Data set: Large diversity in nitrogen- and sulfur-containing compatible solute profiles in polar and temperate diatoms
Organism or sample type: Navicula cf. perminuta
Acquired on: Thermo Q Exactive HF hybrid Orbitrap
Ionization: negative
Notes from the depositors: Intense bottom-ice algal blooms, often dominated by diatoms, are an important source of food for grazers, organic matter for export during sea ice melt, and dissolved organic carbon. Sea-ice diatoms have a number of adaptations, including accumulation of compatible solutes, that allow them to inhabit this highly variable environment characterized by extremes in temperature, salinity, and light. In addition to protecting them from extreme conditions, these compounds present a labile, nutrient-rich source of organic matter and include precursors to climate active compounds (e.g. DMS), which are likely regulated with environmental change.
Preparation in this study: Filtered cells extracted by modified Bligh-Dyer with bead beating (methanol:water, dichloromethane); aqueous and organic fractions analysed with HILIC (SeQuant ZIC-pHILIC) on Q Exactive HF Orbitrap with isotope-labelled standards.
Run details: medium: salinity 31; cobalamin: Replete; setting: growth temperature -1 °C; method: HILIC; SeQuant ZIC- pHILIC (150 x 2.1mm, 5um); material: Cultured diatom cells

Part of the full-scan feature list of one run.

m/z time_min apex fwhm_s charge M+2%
339.905 12.91 1.7e5 13 - -
148.952 12.91 1.2e5 21 - -
322.045 12.92 9.0e4 5 - -
242.053 12.94 3.7e5 12 - -
260.063 12.95 4.0e5 10 - -
72.992 12.95 1.3e5 6 - -
243.049 12.97 6.4e5 12 - -
78.958 12.97 8.5e4 5 - -
141.001 12.98 1.3e5 81 - -
104.034 12.98 1.2e5 8 - -
105.935 12.98 1.0e5 12 - -
135.944 13.00 3.0e5 72 - -
665.216 13.01 3.1e5 28 - -
200.986 13.01 2.7e5 12 - -
115.039 13.01 1.4e5 35 - -
134.071 13.01 1.1e5 5 - -
191.093 13.01 7.2e4 6 - -
131.035 13.03 5.3e5 5 - -
113.023 13.03 2.3e5 17 - -
93.008 13.03 1.6e5 5 - -
188.939 13.03 1.0e5 10 - -
74.993 13.03 8.0e4 7 - -
60.979 13.07 2.8e5 15 - -
107.037 13.07 9.4e4 12 - -
259.023 13.10 5.1e5 28 - -
426.023 13.12 3.0e5 29 - -
242.015 13.12 2.3e5 9 - -
565.049 13.12 1.7e5 6 - -
102.055 13.13 3.5e5 6 - -
96.969 13.13 2.5e5 5 - -
237.125 13.13 1.9e5 39 - -
210.059 13.15 3.9e5 4 - -
93.033 13.15 2.9e5 37 - -
227.482 13.15 1.8e5 10 - -
196.063 13.15 1.3e5 11 - -
239.106 13.15 1.2e5 9 - -
323.029 13.15 1.2e5 7 - -
112.998 13.15 1.2e5 32 - -
60.967 13.16 4.5e5 12 - -
198.078 13.16 3.4e5 14 - -
225.089 13.16 2.2e5 10 - -
262.994 13.16 2.0e5 9 - -
232.130 13.16 1.6e5 9 - -
243.100 13.16 1.6e5 8 - -
137.940 13.16 1.5e5 49 - -
87.019 13.16 1.5e5 23 - -
164.082 13.16 1.4e5 9 - -
346.056 13.18 1.0e5 18 - -
65.997 13.21 4.4e5 17 - -
152.046 13.21 1.8e5 7 - -
111.019 13.21 1.8e5 19 - -
115.075 13.21 1.7e5 13 - -
113.035 13.21 1.5e5 8 - -
138.030 13.21 1.4e5 11 - -
302.158 13.21 1.3e5 7 - -
345.128 13.21 1.2e5 10 - -
162.078 13.21 1.1e5 8 - -
110.043 13.21 9.9e4 10 - -
61.008 13.22 1.4e5 9 - -
122.035 13.24 6.5e5 5 - -
186.078 13.24 6.1e5 4 - -
123.055 13.24 5.7e5 5 - -
133.051 13.24 5.5e5 4 - -
90.009 13.24 4.9e5 10 - -
162.067 13.24 4.9e5 5 - -
107.024 13.24 4.6e5 9 - -
323.145 13.24 3.8e5 15 - -
146.072 13.24 3.7e5 5 - -
177.078 13.24 3.4e5 12 - -
116.024 13.24 3.3e5 5 - -
121.040 13.24 3.2e5 10 - -
160.051 13.24 3.2e5 9 - -
133.040 13.24 3.1e5 8 - -
187.062 13.24 3.1e5 8 - -
108.019 13.24 3.0e5 16 - -
89.013 13.24 2.7e5 6 - -
210.078 13.24 2.6e5 14 - -
202.073 13.24 2.4e5 8 - -
201.078 13.24 2.4e5 12 - -
96.056 13.24 2.4e5 4 - -
161.083 13.24 2.3e5 4 - -
183.067 13.24 2.2e5 17 - -
161.046 13.24 2.2e5 5 - -
137.035 13.24 2.2e5 14 - -
228.089 13.24 2.1e5 14 - -
216.089 13.24 2.1e5 13 - -
158.046 13.24 1.8e5 20 - -
160.062 13.24 1.6e5 9 - -
134.071 13.24 1.4e5 5 - -
211.073 13.24 1.3e5 6 - -
191.057 13.24 1.2e5 19 - -
157.012 13.24 1.2e5 9 - -
150.066 13.25 6.1e5 9 - -
82.029 13.25 5.8e5 9 - -
82.040 13.25 5.4e5 10 - -
81.045 13.25 5.0e5 11 - -
147.067 13.25 4.7e5 5 - -
175.062 13.25 4.2e5 9 - -
93.008 13.25 3.9e5 5 - -
138.066 13.25 3.8e5 20 - -
86.024 13.25 3.7e5 9 - -
189.078 13.25 3.6e5 11 - -
95.024 13.25 3.4e5 12 - -
172.062 13.25 3.2e5 4 - -
124.051 13.25 3.1e5 16 - -
97.040 13.25 2.0e5 12 - -
135.055 13.25 1.8e5 15 - -
84.008 13.25 1.5e5 22 - -
188.057 13.25 1.2e5 6 - -
100.039 13.25 1.1e5 13 - -
112.039 13.25 1.0e5 10 - -
289.033 13.27 1.4e5 16 - -
72.008 13.27 1.3e5 26 - -
561.312 13.28 1.2e5 6 - -
61.027 13.30 3.0e5 24 - -
189.040 13.30 2.3e5 15 - -
197.140 13.30 1.3e5 7 - -
281.124 13.31 2.5e5 11 - -
519.290 13.31 2.4e5 6 - -
88.003 13.31 1.4e5 15 - -
165.040 13.31 1.4e5 12 - -
91.021 13.31 1.3e5 17 - -
61.010 13.31 1.3e5 7 - -
260.126 13.33 5.6e5 7 - -
61.017 13.33 2.9e5 20 - -
260.138 13.33 1.4e5 13 - -
87.044 13.33 1.2e5 6 - -
357.109 13.35 6.0e5 6 - -
429.222 13.36 2.9e5 15 - -
223.025 13.36 2.7e5 6 - -
194.906 13.36 2.4e5 9 - -
399.131 13.36 2.3e5 17 - -
157.051 13.38 4.8e5 4 - -
65.997 13.38 3.5e5 8 - -
215.074 13.38 3.1e5 37 - -
138.970 13.38 3.0e5 13 - -
191.019 13.38 2.9e5 6 - -
187.062 13.38 2.8e5 6 - -
125.035 13.38 2.8e5 8 - -
189.078 13.38 2.7e5 16 - -
119.024 13.38 1.4e5 7 - -
61.004 13.39 2.6e5 17 - -
497.098 13.39 1.9e5 5 - -
101.060 13.39 1.3e5 11 - -
117.928 13.41 1.5e5 8 - -
214.081 13.45 2.7e5 11 - -
152.046 13.45 9.5e4 10 - -
92.024 13.47 6.6e5 4 - -
336.859 13.48 3.5e5 12 - -
173.083 13.48 2.2e5 8 - -
93.008 13.48 1.7e5 12 - -
184.062 13.48 8.9e4 5 - -
115.075 13.50 1.4e5 10 - -
142.972 13.52 5.8e5 8 - -
143.107 13.52 1.7e5 63 - -
115.039 13.52 1.3e5 8 - -
97.979 13.53 3.2e5 8 - -
114.935 13.53 2.9e5 16 - -
64.000 13.53 1.8e5 8 - -
238.945 13.55 6.5e5 8 - -
367.036 13.55 2.8e5 10 - -
259.840 13.55 2.4e5 16 - -
139.973 13.55 2.0e5 4 - -
133.040 13.55 1.7e5 9 - -
148.051 13.56 6.6e5 6 - -
92.024 13.56 6.0e5 6 - -
81.045 13.56 5.8e5 6 - -
150.066 13.56 5.3e5 6 - -
98.024 13.56 5.0e5 120 - -
124.051 13.56 4.0e5 17 - -
95.024 13.56 3.8e5 5 - -
196.885 13.56 3.8e5 38 - -
111.055 13.56 3.6e5 5 - -
114.019 13.56 2.1e5 18 - -
82.040 13.58 3.7e5 6 - -
373.056 13.58 3.1e5 8 - -
88.987 13.59 2.7e5 9 - -
61.036 13.64 3.6e5 37 - -
152.917 13.64 3.4e5 10 - -
97.009 13.65 6.1e5 14 - -
135.944 13.65 4.0e5 11 - -
61.037 13.65 2.9e5 10 - -
96.935 13.67 5.2e5 8 - -
60.967 13.67 4.4e5 9 - -
218.905 13.69 4.0e5 12 - -
227.476 13.70 5.3e5 15 - -
95.951 13.72 5.9e5 14 - -
314.877 13.72 5.9e5 17 - -
227.479 13.72 4.2e5 22 - -
100.959 13.73 5.9e5 14 - -
124.954 13.73 3.5e5 7 - -
301.805 13.73 2.2e5 7 - -
198.927 13.75 4.6e5 14 - -
60.947 13.78 4.0e5 60 - -
314.865 13.78 3.5e5 21 - -
213.073 13.78 3.1e5 16 - -
132.029 13.79 3.8e5 8 - -
337.907 13.79 3.2e5 9 - -
95.975 13.84 3.7e5 7 - -
61.027 13.84 3.6e5 31 - -
214.080 13.84 2.0e5 28 - -
61.017 13.85 3.5e5 6 - -
356.990 13.85 3.4e5 12 - -
259.840 13.85 2.9e5 16 - -
60.979 13.87 2.1e5 8 - -
122.035 13.90 6.5e5 8 - -
97.206 13.90 6.2e5 5 - -
123.055 13.90 5.4e5 9 - -
147.067 13.90 5.2e5 8 - -
150.067 13.90 5.0e5 18 - -
175.062 13.90 4.7e5 7 - -
254.894 13.90 4.3e5 28 - -
189.078 13.90 4.0e5 8 - -
110.035 13.90 3.7e5 9 - -
173.046 13.90 2.9e5 7 - -
173.083 13.90 2.2e5 6 - -
81.045 13.93 5.5e5 16 - -
152.917 13.93 4.6e5 17 - -
186.078 13.93 4.6e5 8 - -
125.035 13.93 3.3e5 21 - -
146.035 13.93 2.8e5 7 - -
339.905 13.93 1.4e5 36 - -
60.957 13.95 3.6e5 59 - -
60.979 13.96 3.9e5 8 - -
90.009 13.98 6.5e5 8 - -
82.040 13.98 6.4e5 16 - -
93.008 13.98 5.6e5 7 - -
108.019 13.98 5.2e5 9 - -
95.024 13.98 4.8e5 8 - -
99.019 13.98 3.6e5 8 - -
67.029 13.98 3.4e5 9 - -
97.040 13.98 3.4e5 8 - -
95.975 13.98 2.1e5 16 - -
157.123 14.01 2.1e5 176 - -
115.075 14.01 1.4e5 51 - -
220.939 14.03 4.6e5 16 - -
61.004 14.03 3.1e5 12 - -
275.089 14.03 1.9e5 36 - -
90.992 14.03 1.0e5 5 - -
93.033 14.04 3.0e5 36 - -
199.170 14.04 1.1e5 11 - -
336.859 14.06 5.2e5 13 - -
232.883 14.06 1.3e5 6 - -
450.792 14.06 1.3e5 9 - -
282.953 14.07 1.9e5 11 - -
298.917 14.07 1.9e5 9 - -
456.809 14.07 1.8e5 15 - -
111.055 14.09 4.7e5 4 - -
138.066 14.09 3.5e5 23 - -
116.934 14.11 1.3e5 6 - -
71.013 14.12 1.5e5 8 - -
89.990 14.14 2.5e5 22 - -
195.992 14.14 1.6e5 15 - -
166.974 14.15 3.4e5 15 - -
264.943 14.15 2.4e5 10 - -
60.974 14.15 2.0e5 12 - -
100.933 14.15 1.8e5 19 - -
165.078 14.15 1.2e5 11 - -
88.039 14.15 1.2e5 12 - -
232.874 14.15 1.1e5 14 - -
60.869 14.17 6.4e5 22 - -
111.008 14.17 4.1e5 21 - -
78.958 14.17 2.8e5 22 - -
612.148 14.17 2.1e5 10 - -
87.044 14.17 1.3e5 10 - -
73.028 14.17 1.2e5 24 - -
143.107 14.19 1.4e5 67 - -
189.078 14.20 5.6e5 4 - -
162.067 14.20 5.2e5 6 - -
150.067 14.20 5.2e5 11 - -
175.062 14.20 5.0e5 14 - -
187.062 14.20 4.4e5 8 - -
133.040 14.20 3.8e5 5 - -
146.072 14.20 3.8e5 8 - -
177.078 14.20 3.4e5 14 - -
202.073 14.20 3.4e5 20 - -
146.035 14.20 3.1e5 4 - -
116.024 14.20 3.1e5 9 - -
198.078 14.20 3.0e5 10 - -
210.078 14.20 2.9e5 8 - -
173.083 14.20 2.5e5 20 - -
99.019 14.20 2.4e5 10 - -
214.081 14.20 2.1e5 17 - -
190.073 14.20 1.9e5 28 - -
96.056 14.20 1.7e5 17 - -
139.050 14.20 1.6e5 11 - -
138.019 14.20 1.4e5 7 - -
611.145 14.22 5.6e5 15 - -
288.950 14.22 1.2e5 7 - -
305.069 14.23 2.5e5 12 - -
97.963 14.23 1.2e5 8 - -
184.985 14.25 3.0e5 21 - -
118.998 14.25 1.6e5 45 - -
208.937 14.25 1.5e5 22 - -
115.003 14.27 9.9e4 9 - -
148.952 14.28 1.2e5 7 - -
223.025 14.30 2.0e5 14 - -
61.010 14.30 1.5e5 10 - -
60.974 14.30 1.4e5 7 - -
149.008 14.31 4.8e5 37 - -
189.040 14.31 2.6e5 13 - -
183.067 14.31 1.2e5 9 - -
137.035 14.33 2.2e5 12 - -
160.051 14.33 1.9e5 36 - -
313.004 14.33 1.9e5 44 - -
227.476 14.34 2.0e5 34 - -
225.089 14.34 1.3e5 8 - -
147.029 14.34 1.2e5 20 - -
215.074 14.36 2.8e5 52 - -
171.910 14.36 2.6e5 17 - -
309.857 14.36 1.8e5 29 - -
146.035 14.36 1.4e5 10 - -
818.766 14.38 1.4e5 13 - -
165.019 14.39 5.3e5 30 - -
66.009 14.39 4.0e5 6 - -
133.013 14.39 2.4e5 62 - -
116.024 14.39 1.8e5 10 - -
147.008 14.39 1.5e5 12 - -
190.998 14.41 1.0e5 11 - -
93.008 14.42 1.7e5 8 - -
164.046 14.42 1.4e5 13 - -
134.894 14.44 8.6e4 6 - -
137.940 14.45 1.9e5 103 - -
308.856 14.45 1.1e5 10 - -
60.967 14.49 5.1e5 8 - -
61.998 14.49 2.2e5 8 - -
99.925 14.49 2.1e5 8 - -
85.028 14.49 1.6e5 15 - -
60.957 14.50 2.8e5 27 - -
260.874 14.50 1.3e5 13 - -
91.021 14.50 1.1e5 11 - -
306.857 14.52 2.2e5 22 - -
227.479 14.52 1.9e5 11 - -
95.975 14.52 1.6e5 7 - -
172.957 14.52 1.1e5 11 - -
310.855 14.53 1.8e5 31 - -
314.858 14.53 1.2e5 8 - -
129.091 14.53 8.5e4 11 - -
81.045 14.55 3.7e5 8 - -
88.003 14.55 1.4e5 21 - -
88.039 14.55 1.0e5 9 - -
117.018 14.57 4.1e5 12 - -
114.935 14.57 2.1e5 14 - -
61.009 14.57 2.1e5 18 - -
238.891 14.57 1.8e5 32 - -
192.023 14.57 1.2e5 10 - -
159.893 14.57 9.8e4 6 - -
312.856 14.58 2.1e5 33 - -
60.978 14.58 1.9e5 13 - -
61.027 14.60 3.5e5 55 - -
237.871 14.60 1.8e5 26 - -
84.008 14.60 1.5e5 45 - -
240.871 14.62 2.0e5 37 - -
117.928 14.62 1.9e5 60 - -
127.050 14.62 1.3e5 12 - -
260.874 14.62 1.3e5 10 - -
161.008 14.62 1.1e5 7 - -
899.792 14.63 2.1e5 12 - -
234.872 14.63 1.6e5 24 - -
112.039 14.63 1.1e5 10 - -
238.870 14.66 1.4e5 23 - -
162.893 14.66 8.1e4 8 - -
118.040 14.68 6.5e5 4 - -
130.040 14.68 6.4e5 5 - -
171.067 14.68 5.7e5 5 - -
157.051 14.68 4.4e5 7 - -
95.024 14.68 4.0e5 5 - -
149.046 14.68 2.7e5 13 - -
66.009 14.68 2.5e5 10 - -
899.290 14.68 2.1e5 15 - -
114.935 14.68 1.8e5 9 - -
161.046 14.68 1.4e5 13 - -
173.046 14.68 1.2e5 8 - -
150.030 14.68 1.1e5 11 - -
236.870 14.68 1.0e5 12 - -
61.028 14.70 2.2e5 7 - -
386.034 14.71 5.5e5 12 - -
72.008 14.71 1.2e5 6 - -
171.012 14.73 1.4e5 44 - -
275.089 14.73 1.3e5 16 - -
223.025 14.74 3.0e5 13 - -
60.974 14.76 1.5e5 27 - -
237.125 14.76 1.3e5 26 - -
87.044 14.76 1.1e5 12 - -
611.146 14.78 1.3e5 5 - -
66.009 14.81 3.8e5 6 - -
173.083 14.81 2.2e5 46 - -
227.479 14.81 2.1e5 36 - -
152.046 14.81 1.8e5 7 - -
114.935 14.81 1.8e5 21 - -
141.001 14.81 1.6e5 62 - -
283.637 14.81 8.5e4 15 - -
134.035 14.82 5.5e5 7 - -
159.067 14.82 3.8e5 6 - -
65.997 14.82 3.2e5 25 - -
111.055 14.82 3.1e5 14 - -
125.035 14.82 2.3e5 17 - -
216.089 14.82 1.9e5 14 - -
146.035 14.82 1.6e5 7 - -
103.998 14.82 1.5e5 16 - -
